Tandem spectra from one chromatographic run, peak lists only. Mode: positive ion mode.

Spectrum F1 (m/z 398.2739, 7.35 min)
strong (>30%): 113.097 146.997 158.958 163.097 188.931 189.011 194.938 209.119 217.098 230.933 234.985 242.925 261.948 268.163 287.123 293.139 303.176 317.139 317.200 320.284 322.274 326.098 332.185 358.190 362.232 368.207 379.132 398.269

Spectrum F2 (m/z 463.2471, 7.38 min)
strong (>30%): 343.195 361.204
medium (5-30%): 99.084 147.084 178.095 191.173 192.933 193.060 211.062 215.095 242.089 248.133 250.191 258.907 267.173 321.115 325.186 344.199 345.191 346.213 347.258 351.252 362.214 377.198 395.215 417.178 461.268 461.356

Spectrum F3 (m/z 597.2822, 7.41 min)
strong (>30%): 553.280 554.292
medium (5-30%): 170.052 209.075 213.123 226.943 265.082 288.148 288.922 303.125 330.910 379.175 395.151 432.908 441.915 479.242 483.267 522.253 551.262 556.280 561.397 564.263 565.232 566.250 579.260 580.292 595.246 595.289

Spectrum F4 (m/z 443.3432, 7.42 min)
strong (>30%): 90.976 125.057 127.142 173.040 173.079 189.161 190.928 191.052 213.120 220.082 240.916 245.148 263.917 291.842 301.164 313.200 323.218 342.224 354.872 363.266 365.245 371.167 389.298 397.338 411.199 441.275 441.305 441.333

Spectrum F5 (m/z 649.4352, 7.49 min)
strong (>30%): 347.194 348.197
medium (5-30%): 337.269 349.204
weak (<5%): 338.271

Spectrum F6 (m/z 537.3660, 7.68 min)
strong (>30%): 158.961 200.949 231.143 232.145 249.157 318.816 323.155 327.067 333.174 333.232 337.189 338.305 377.821 398.197 415.169 417.374 477.335 478.341 496.346 507.435 531.047 535.337
medium (5-30%): 191.130 194.937 245.131 372.947 393.201 489.264

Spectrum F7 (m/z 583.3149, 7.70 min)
strong (>30%): 391.113 515.241
medium (5-30%): 142.938 174.951 196.125 226.943 297.242 308.201 311.133 311.182 329.200 330.255 363.202 367.184 392.120 393.113 397.076 415.176 429.181 435.245 449.293 455.224 469.222 488.259 516.251 521.235 544.995 583.317

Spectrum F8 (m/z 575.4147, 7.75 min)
strong (>30%): 299.194
medium (5-30%): 121.107 135.118 140.116 142.936 238.230 242.135 245.073 263.122 267.114 286.138 299.160 300.199 311.196 323.186 324.199 331.076 331.232 339.190 368.184 405.164 445.327 457.131 462.307 491.135 493.210 501.777 515.272

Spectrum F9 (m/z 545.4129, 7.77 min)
strong (>30%): 111.121 128.953 146.010 256.900 267.115 270.050 286.118 293.172 296.221 299.198 311.195 316.180 325.233 328.197 329.208 357.131 372.197 403.292 405.261 409.185 410.329 414.172 473.158 477.171 498.831 502.331 502.403 519.239

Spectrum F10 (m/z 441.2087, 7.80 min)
strong (>30%): 373.211
medium (5-30%): 147.111 153.126 161.066 173.082 183.096 196.937 220.027 229.192 236.930 269.263 281.178 303.229 321.883 339.217 352.223 356.224 369.274 374.213 374.253 375.216 384.231 385.281 395.244 405.269 405.370 423.274 439.343

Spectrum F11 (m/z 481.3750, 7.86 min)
strong (>30%): 90.975 148.109 161.133 179.111 201.027 227.060 347.183 348.185 349.210 350.201 351.207 417.324
medium (5-30%): 134.102 135.027 147.038 149.133 163.069 211.884 215.173 262.915 287.196 317.164 341.356 343.196 346.120 387.271 411.280 467.314

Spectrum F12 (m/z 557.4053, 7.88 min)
strong (>30%): 349.202 525.365 526.363 527.383
medium (5-30%): 151.125 155.110 157.100 173.074 176.127 193.087 200.951 220.091 250.247 288.925 347.194 350.193 350.249 383.321 387.318 416.308 417.259 444.305 445.310 449.537 493.336 495.354 528.394 555.396

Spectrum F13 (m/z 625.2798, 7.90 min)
strong (>30%): 200.954 336.923 349.201 466.240 503.249 504.251 521.260 537.257 538.259 539.262 564.367 565.244 566.251 581.259 607.262 622.400 623.395
medium (5-30%): 164.920 343.195 494.277 522.252 535.230 536.247 547.251 548.244 564.297 582.285 584.922

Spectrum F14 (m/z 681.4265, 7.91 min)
strong (>30%): 681.417
medium (5-30%): 158.971 235.151 326.184 349.215 369.198 376.326 391.191 435.247 467.290 509.306 527.315 528.317 589.354 603.394 604.389 621.383 622.414 663.408 664.396
weak (<5%): 161.099 178.090 187.110 238.164 459.195 476.230 479.924 678.129

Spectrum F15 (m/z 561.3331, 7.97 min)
strong (>30%): 309.113 351.122 352.127 369.133
medium (5-30%): 107.049 108.053 182.126 208.983 221.079 233.082 247.062 248.057 275.131 279.149 310.111 311.118 315.223 319.683 345.236 349.164 353.124 370.135 413.273 414.275 435.186 483.140 493.262 559.382

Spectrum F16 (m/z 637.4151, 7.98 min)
strong (>30%): 158.960 184.073 225.104 226.950 255.085 288.926 307.179 309.171 333.192 348.179 353.278 369.228 390.231 454.209 505.197 515.288 515.333 516.332 522.118 527.366 559.243 560.245 561.258 590.183 619.261 620.255 635.270 635.382

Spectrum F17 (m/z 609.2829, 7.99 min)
strong (>30%): 200.949 375.237 591.264 592.261
medium (5-30%): 153.011 181.077 196.103 223.078 226.951 339.294 397.236 459.227 467.298 521.216 531.242 532.234 533.339 549.245 550.257 551.049 559.240 560.236 561.229 566.370 577.253 591.180 606.299 607.261

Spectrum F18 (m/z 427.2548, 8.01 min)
strong (>30%): 158.962 425.285
medium (5-30%): 93.071 119.086 119.913 124.895 135.035 177.087 189.014 194.940 203.025 209.121 224.937 230.039 236.921 238.087 249.157 253.087 255.050 257.146 267.148 287.868 287.990 301.141 307.197 369.210 370.219 393.224

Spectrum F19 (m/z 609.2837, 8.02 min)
strong (>30%): 200.954 503.236 535.266 567.287 579.266 591.264 592.270
medium (5-30%): 107.965 147.080 183.061 226.950 266.917 271.150 351.137 375.187 459.213 516.246 523.278 531.234 532.253 541.300 559.232 569.295 580.258 591.412 607.197 607.286 607.423

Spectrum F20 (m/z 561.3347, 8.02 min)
strong (>30%): 221.079 233.075 351.124 369.133
medium (5-30%): 138.880 149.053 195.029 198.984 220.931 270.865 288.923 289.138 291.085 304.169 309.112 324.896 350.071 352.125 353.123 363.188 369.404 395.149 451.486 483.155 501.395 504.444 505.401 559.413

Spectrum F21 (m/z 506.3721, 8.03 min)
strong (>30%): 234.146 235.144
medium (5-30%): 174.949 193.019 213.089 220.934 236.157 279.139 295.119 299.157 301.219 328.886 333.261 338.726 343.246 364.798 373.231 375.226 383.178 422.795 449.783 459.377 463.310 463.348 467.333 491.344 503.322 504.335

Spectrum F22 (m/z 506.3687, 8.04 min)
strong (>30%): 234.146
medium (5-30%): 111.039 165.060 178.121 195.098 200.125 200.945 232.909 234.016 235.149 237.920 299.201 300.194 302.200 303.218 333.867 346.872 371.259 386.269 387.271 404.175 440.833 446.227 447.371 449.162 467.274 488.383 504.380

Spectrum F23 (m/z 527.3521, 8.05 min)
strong (>30%): 275.126 317.139 335.148
medium (5-30%): 143.086 163.151 205.114 231.130 264.130 276.135 301.141 301.212 315.123 318.142 319.135 325.204 329.204 336.148 339.282 341.176 357.193 385.190 399.248 421.151 459.275 461.229 487.266 524.334 527.344

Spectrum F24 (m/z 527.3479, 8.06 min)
strong (>30%): 275.125 317.138 335.147
medium (5-30%): 107.963 198.975 233.077 264.081 276.129 301.128 307.157 318.140 319.141 335.188 336.135 336.159 337.151 343.189 357.899 377.243 383.180 391.228 399.250 407.205 443.292 459.271 460.224 460.298 511.362

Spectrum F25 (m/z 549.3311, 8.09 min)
strong (>30%): 357.130
medium (5-30%): 358.134 359.135 481.258 482.258
weak (<5%): 311.123 339.119 411.176 421.232

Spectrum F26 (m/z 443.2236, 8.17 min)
strong (>30%): 375.224
medium (5-30%): 91.053 164.920 179.959 195.983 211.071 231.021 261.115 299.236 300.235 339.297 341.408 349.200 351.223 354.243 356.257 364.961 372.243 375.275 376.238 377.236 383.158 440.328 441.247 441.312

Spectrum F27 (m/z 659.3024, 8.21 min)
strong (>30%): 119.081 121.022 158.965 183.107 296.179 310.168 332.918 375.178 384.815 386.233 388.843 429.173 454.848 503.249 525.405 557.245 558.260 562.104 573.245 574.253 590.351 621.252 621.391 629.244 630.248 633.215 638.393 657.415

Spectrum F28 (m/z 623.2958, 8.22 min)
strong (>30%): 226.953 503.319 563.353 564.355 621.394
medium (5-30%): 164.922 200.945 256.957 288.919 308.114 352.996 357.189 379.295 423.166 467.299 503.580 504.306 514.369 531.240 560.213 565.369 587.096 591.264 591.319 592.270 610.800 621.269 621.460

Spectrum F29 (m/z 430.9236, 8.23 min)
strong (>30%): 158.964 226.947
medium (5-30%): 90.976 110.070 135.080 167.008 189.024 192.106 200.950 204.159 211.140 231.205 264.139 276.163 294.943 301.197 363.229 364.233 364.317 365.302 366.295 378.906 381.196 389.161 391.456 427.294 428.335 429.257

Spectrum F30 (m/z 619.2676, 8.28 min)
strong (>30%): 544.201 617.242 619.259
medium (5-30%): 124.120 208.929 315.230 331.205 347.708 356.784 360.153 435.336 467.303 473.239 498.218 500.221 501.215 501.378 527.199 545.227 546.220 553.182 558.418 559.237 560.253 609.265 617.317 617.379 617.427

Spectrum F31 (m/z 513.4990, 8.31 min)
strong (>30%): 109.099 123.118 239.235 257.248 258.250
medium (5-30%): 95.086 100.085 101.057 103.076 111.121 123.043 123.080 137.134 158.184 163.143 165.163 166.167 207.138 215.189 243.955 274.989 275.248 301.212 313.215 371.170 371.243 510.380 511.348

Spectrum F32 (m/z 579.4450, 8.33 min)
strong (>30%): 301.209
medium (5-30%): 174.945 220.930 240.246 240.894 277.140 289.179 302.208 302.235 304.133 305.134 305.732 341.179 391.113 395.895 415.208 419.379 425.289 433.317 441.241 461.091 479.420 510.260 533.321 539.345 549.240 577.346 577.496

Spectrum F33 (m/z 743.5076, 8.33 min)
strong (>30%): 160.949 181.151 184.073 199.228 200.943 226.947 263.154 330.901 336.923 336.990 337.927 370.202 371.225 404.921 451.336 469.924 472.902 473.151 489.376 537.932 540.886 563.241 583.888 603.424 662.225 675.261 740.478 741.439

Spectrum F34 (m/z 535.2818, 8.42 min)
strong (>30%): 147.080 148.083 153.048 183.097 203.068 235.096 247.095 262.923 323.109 328.242 329.226 344.176 397.338 398.324 435.278 457.299 475.227 476.399 489.115 507.268 516.258 532.415 533.258 533.321 533.377 533.419
medium (5-30%): 182.892 447.203

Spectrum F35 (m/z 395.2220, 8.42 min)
strong (>30%): 327.224
medium (5-30%): 123.078 123.120 129.069 184.987 226.165 246.154 265.093 305.240 306.228 307.239 323.152 327.175 328.220 335.183 393.208 393.237
weak (<5%): 209.064

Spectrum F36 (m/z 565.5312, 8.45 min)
strong (>30%): 158.963 226.951 265.246
medium (5-30%): 121.104 135.116 156.149 177.162 195.181 228.199 229.959 236.132 247.245 279.233 294.944 299.186 307.232 357.142 366.755 405.371 427.335 431.161 440.217 449.256 453.193 469.337 529.504 550.285 563.450

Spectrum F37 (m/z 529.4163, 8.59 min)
strong (>30%): 148.958 174.937 216.922 226.940 252.895 275.135 315.301 327.224 328.235 353.263 361.878 388.233 399.362 403.150 413.267 430.917 453.227 463.225 463.349 496.373 500.893 507.803 527.307

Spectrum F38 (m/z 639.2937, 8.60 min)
strong (>30%): 158.961 216.916 226.970 276.150 378.915 422.249 425.265 466.226 507.267 508.271 535.263 552.276 553.287 561.255 579.261 580.268 593.270 595.267 595.305 596.280 607.234 621.263 623.271 636.263 636.395
medium (5-30%): 221.116 404.907 637.361

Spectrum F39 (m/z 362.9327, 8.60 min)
strong (>30%): 158.962 226.950
medium (5-30%): 124.131 149.020 159.978 209.965 231.060 243.086 244.958 347.187 361.247 361.289

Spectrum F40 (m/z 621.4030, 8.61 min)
strong (>30%): 90.975 134.074 164.924 216.921 217.192 226.944 243.944 244.917 265.957 289.147 317.235 321.143 339.274 351.199 463.283 483.350 503.315 529.329 534.292 540.358 545.260 547.246 564.253 577.127 593.275 606.273 619.255 619.465

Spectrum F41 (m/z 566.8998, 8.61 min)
strong (>30%): 226.951
medium (5-30%): 100.111 158.964 159.961 189.167 200.945 227.282 227.963 230.942 236.152 255.049 280.183 283.005 294.934 300.303 404.351 429.164 451.328 463.402 499.248 525.341 533.257 547.367 549.277 559.992 563.893 564.394 565.289

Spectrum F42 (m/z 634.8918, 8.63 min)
strong (>30%): 226.953
medium (5-30%): 158.962 159.036 176.973 191.140 200.954 217.119 227.952 227.988 228.954 247.131 294.949 298.909 315.229 315.986 331.189 360.087 362.926 367.253 399.794 471.264 507.276 512.530 552.268 556.889 577.243 615.394 633.346

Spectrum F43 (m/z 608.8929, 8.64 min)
strong (>30%): 200.949 226.948
medium (5-30%): 123.038 128.962 151.094 158.967 203.061 207.114 221.123 227.090 242.919 249.163 250.156 265.958 268.943 271.012 279.162 316.233 331.178 336.930 353.254 385.229 386.226 388.290 405.934 472.288 478.328 513.337

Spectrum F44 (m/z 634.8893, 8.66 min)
strong (>30%): 158.963 226.951
medium (5-30%): 125.096 164.920 191.188 195.992 200.955 207.083 227.945 277.122 294.948 296.863 298.917 302.163 304.903 331.237 360.123 364.848 378.224 405.222 489.128 499.180 568.381 570.860 577.284 615.381 632.439 633.243

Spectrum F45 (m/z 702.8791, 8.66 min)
strong (>30%): 158.966 226.952 362.927 430.922
medium (5-30%): 191.135 200.955 208.946 226.908 261.138 294.939 302.219 307.155 327.924 341.266 364.931 381.292 386.234 393.331 468.823 472.896 503.015 511.167 526.389 554.831 637.286 637.401 660.310 700.991

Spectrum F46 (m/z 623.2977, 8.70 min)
strong (>30%): 200.952 226.956 503.323 545.256 546.258 560.215 574.252 605.278 606.281
medium (5-30%): 216.922 329.168 354.250 459.206 485.371 504.309 505.226 507.394 545.940 546.093 546.442 547.255 547.350 555.294 573.247 577.292 584.338 605.343 607.442

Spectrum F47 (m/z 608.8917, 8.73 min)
strong (>30%): 200.951
medium (5-30%): 123.045 158.966 173.071 201.946 208.175 226.949 251.118 266.910 270.983 303.236 310.933 336.924 386.242 399.930 404.923 430.936 461.328 466.266 473.163 475.313 476.394 499.121 509.355 547.387 589.337 592.259 594.440

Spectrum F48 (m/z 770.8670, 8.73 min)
strong (>30%): 226.951
medium (5-30%): 185.132 294.937 320.962 353.312 362.925 363.931 379.308 385.233 409.241 409.330 429.384 430.926 431.920 472.103 493.211 498.891 499.899 501.017 547.844 638.300 638.833 703.226 722.830 739.306 753.574 767.481 768.458

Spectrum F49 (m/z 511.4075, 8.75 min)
strong (>30%): 129.983 174.123 174.935 197.080 220.931 226.956 237.169 248.962 254.297 277.018 279.159 298.919 348.907 376.321 437.234 451.287 457.464 469.326 471.381 489.228 493.353 508.344 509.359 509.543

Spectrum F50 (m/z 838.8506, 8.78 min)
strong (>30%): 226.950 362.923 430.915 566.885
medium (5-30%): 158.962 211.031 226.980 265.959 288.927 294.951 341.240 349.882 364.939 378.913 395.383 441.879 482.871 498.899 542.913 569.872 601.786 605.277 632.977 638.281 722.831 736.831 773.892 835.479

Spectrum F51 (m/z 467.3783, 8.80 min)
strong (>30%): 129.987 158.970 173.074 181.076 235.168 243.093 258.129 262.928 291.251 301.132 329.232 335.254 345.276 380.952 399.213 447.316 465.208
medium (5-30%): 407.242

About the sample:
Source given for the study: Scleractinia
MS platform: maXis
Preparation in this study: Scrapings from ARMS units extracted and analysed by LC-MS/MS on a Bruker maXis qTOF.
Method: maXis qTOF LC-MS
Material: ARMS unit scrapings
Setting: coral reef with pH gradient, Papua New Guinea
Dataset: Papua New Guinea pH gradient ARMS
